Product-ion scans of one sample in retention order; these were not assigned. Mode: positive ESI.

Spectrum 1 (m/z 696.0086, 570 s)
TALL (> 30 %): 115.1093 173.1520 231.1938 233.1797 696.0052
MEDIUM (5–30 %): 81.0294 214.1548 331.2164 359.2540 561.4022

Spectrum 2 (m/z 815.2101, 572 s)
TALL (> 30 %): 239.0948 281.0536 355.0710 356.0719 429.0953
MEDIUM (5–30 %): 299.0605 300.0603 327.9731 503.1125 579.1310

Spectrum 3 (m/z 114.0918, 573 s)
TALL (> 30 %): 114.0919
MEDIUM (5–30 %): 96.0455

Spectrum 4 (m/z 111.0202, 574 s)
TALL (> 30 %): 110.0674 111.0192 111.0663 111.0867
MEDIUM (5–30 %): 110.0184

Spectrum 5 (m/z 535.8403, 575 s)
TALL (> 30 %): 274.8012 282.2783 318.7913 453.7867 471.7994 489.8021
MEDIUM (5–30 %): 229.8008 291.8016 408.7881 494.8166

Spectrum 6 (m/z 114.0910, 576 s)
TALL (> 30 %): 114.0913
MEDIUM (5–30 %): 113.0523 113.0860
SHORT (≤ 5 %): 113.0703

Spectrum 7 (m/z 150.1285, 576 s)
TALL (> 30 %): 91.0533 119.0907 150.1258
MEDIUM (5–30 %): 123.0664 147.9444
SHORT (≤ 5 %): 103.9064

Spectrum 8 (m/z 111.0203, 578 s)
TALL (> 30 %): 100.0177 111.0205

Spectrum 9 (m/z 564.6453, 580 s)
TALL (> 30 %): 564.6402
MEDIUM (5–30 %): 282.2947 310.3140
SHORT (≤ 5 %): 133.9739 258.8499 281.2952 289.0803 299.3028 310.2789 562.1253

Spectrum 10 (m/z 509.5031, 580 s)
TALL (> 30 %): 226.2203 254.2454 255.2467 282.2793 509.4992
MEDIUM (5–30 %): 254.2177 275.9398 279.2797 439.9773 469.9430

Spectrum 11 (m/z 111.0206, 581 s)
TALL (> 30 %): 83.9949 98.0096 98.9623 100.0136 111.0174
MEDIUM (5–30 %): 89.0654

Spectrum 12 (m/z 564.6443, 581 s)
TALL (> 30 %): 564.6423
MEDIUM (5–30 %): 282.2759 310.3136
SHORT (≤ 5 %): 189.1611 228.1194 264.0483 297.2931 299.3032 311.3091 418.2821

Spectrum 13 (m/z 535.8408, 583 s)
TALL (> 30 %): 282.2769 283.2778 363.7897 408.7896 453.7788 471.7971 489.8037 512.8273
MEDIUM (5–30 %): 290.7986 469.7920

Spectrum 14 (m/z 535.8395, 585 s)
TALL (> 30 %): 274.8080 282.2777 318.7923 363.7890 408.7916 453.8013 471.7893 489.8120
MEDIUM (5–30 %): 317.8042 512.8267

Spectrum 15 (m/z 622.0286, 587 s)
TALL (> 30 %): 622.0294
MEDIUM (5–30 %): 81.0317 111.1148 162.0635 286.9099 336.9511 405.9780 456.0006 477.9871 576.0938

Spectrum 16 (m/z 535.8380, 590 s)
TALL (> 30 %): 282.2752 318.7932 363.7969 379.7896 408.7898 453.7909 471.7953 489.8098 512.8190
MEDIUM (5–30 %): 409.7885

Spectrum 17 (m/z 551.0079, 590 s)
TALL (> 30 %): 148.0492 158.9881 214.2574 422.1133 480.9945 508.8890 528.4884 537.5006 538.0011 540.5010

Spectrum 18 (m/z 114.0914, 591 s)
TALL (> 30 %): 114.0910
MEDIUM (5–30 %): 113.0860 114.0638 114.1236

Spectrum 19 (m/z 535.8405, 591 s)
TALL (> 30 %): 363.7932 453.7874 471.7986 489.8080
MEDIUM (5–30 %): 290.7892 318.7918 319.7948 381.8013 408.7827 426.8044

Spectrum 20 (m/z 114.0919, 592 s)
TALL (> 30 %): 114.0915
MEDIUM (5–30 %): 113.0777 113.1051 114.0405
SHORT (≤ 5 %): 114.1488

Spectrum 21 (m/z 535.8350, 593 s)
TALL (> 30 %): 274.8009 316.8075 318.7912 319.7849 363.7900 381.8077 408.7841 471.7911 489.8058
MEDIUM (5–30 %): 282.2794

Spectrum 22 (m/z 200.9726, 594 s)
TALL (> 30 %): 97.9433 138.9735 153.9589 155.9743 182.9375 182.9671
MEDIUM (5–30 %): 143.9702 159.9462 160.0601 183.9644

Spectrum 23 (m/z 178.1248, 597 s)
TALL (> 30 %): 135.9301 138.0511 141.9594 150.1012 152.1062 154.9625 178.1262
MEDIUM (5–30 %): 119.0648 127.9762 136.0878

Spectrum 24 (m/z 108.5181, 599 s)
TALL (> 30 %): 77.9970 79.0030 81.9357 87.0050 98.0131 99.9529 101.0089
MEDIUM (5–30 %): 78.0698

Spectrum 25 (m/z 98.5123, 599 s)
TALL (> 30 %): 87.0028 88.0041 97.0095
MEDIUM (5–30 %): 77.9996 82.9962 89.0125 89.9373 90.0084 91.0065 95.0112

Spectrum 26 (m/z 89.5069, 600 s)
TALL (> 30 %): 77.9983 87.0037
MEDIUM (5–30 %): 79.0002 81.9374 82.9951 88.0037

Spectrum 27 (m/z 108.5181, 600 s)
TALL (> 30 %): 87.0040 90.9461 98.0143 99.9479
MEDIUM (5–30 %): 76.0017 82.9948 86.0048 89.0101 98.0438 99.0123

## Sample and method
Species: Homo sapiens
MS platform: maXis
Preparation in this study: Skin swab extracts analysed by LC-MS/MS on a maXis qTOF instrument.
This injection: material: skin swab extract
Dataset: skin swabs
Tags: skin swabs, lesions
